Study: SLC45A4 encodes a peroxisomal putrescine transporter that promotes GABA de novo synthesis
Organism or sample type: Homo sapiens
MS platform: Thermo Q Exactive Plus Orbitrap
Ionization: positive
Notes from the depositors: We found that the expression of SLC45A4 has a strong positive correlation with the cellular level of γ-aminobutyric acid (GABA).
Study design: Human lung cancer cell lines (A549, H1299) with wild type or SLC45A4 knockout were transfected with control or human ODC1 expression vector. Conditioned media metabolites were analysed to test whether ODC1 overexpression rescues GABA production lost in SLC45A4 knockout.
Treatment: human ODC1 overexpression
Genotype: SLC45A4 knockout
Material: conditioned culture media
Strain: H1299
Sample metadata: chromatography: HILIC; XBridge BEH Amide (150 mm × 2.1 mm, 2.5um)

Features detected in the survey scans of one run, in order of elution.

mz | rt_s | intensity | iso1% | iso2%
119.090 | 90 | 2.7e5 | - | -
262.982 | 90 | 1.6e5 | - | -
133.983 | 90 | 1.4e5 | - | -
131.071 | 90 | 5.5e4 | - | -
187.058 | 91 | 4.8e4 | - | -
102.055 | 91 | 1.9e5 | - | -
345.232 | 91 | 7.3e4 | - | -
253.175 | 91 | 5.6e4 | - | -
169.127 | 91 | 5.4e4 | - | -
635.373 | 91 | 4.9e4 | - | -
105.043 | 92 | 1.5e5 | - | -
90.092 | 92 | 9.4e4 | - | -
116.071 | 92 | 6.6e4 | - | -
593.905 | 92 | 5.7e4 | - | -
256.024 | 92 | 8.2e4 | - | -
232.014 | 92 | 6.1e4 | - | -
591.346 | 92 | 6.0e4 | - | -
96.056 | 92 | 4.9e4 | - | -
503.294 | 92 | 4.5e4 | - | -
610.932 | 92 | 1.6e5 | - | -
162.907 | 93 | 2.0e5 | - | -
250.058 | 93 | 4.6e4 | - | -
647.459 | 93 | 5.6e4 | - | -
233.994 | 93 | 5.0e4 | - | -
226.144 | 94 | 6.0e4 | - | -
185.081 | 94 | 5.1e4 | - | -
158.097 | 94 | 4.5e4 | - | -
120.056 | 95 | 4.5e4 | - | -
202.144 | 95 | 5.3e4 | - | -
108.081 | 95 | 4.6e4 | - | -
75.045 | 96 | 1.0e5 | - | -
163.112 | 96 | 5.5e4 | - | -
254.124 | 96 | 5.0e4 | - | -
178.108 | 96 | 4.6e4 | - | -
75.101 | 97 | 5.4e4 | - | -
256.014 | 97 | 2.2e5 | - | -
591.938 | 97 | 1.9e5 | 28 | -
610.932 | 97 | 1.8e5 | 34 | -
587.928 | 97 | 1.5e5 | - | -
799.766 | 97 | 1.2e5 | - | -
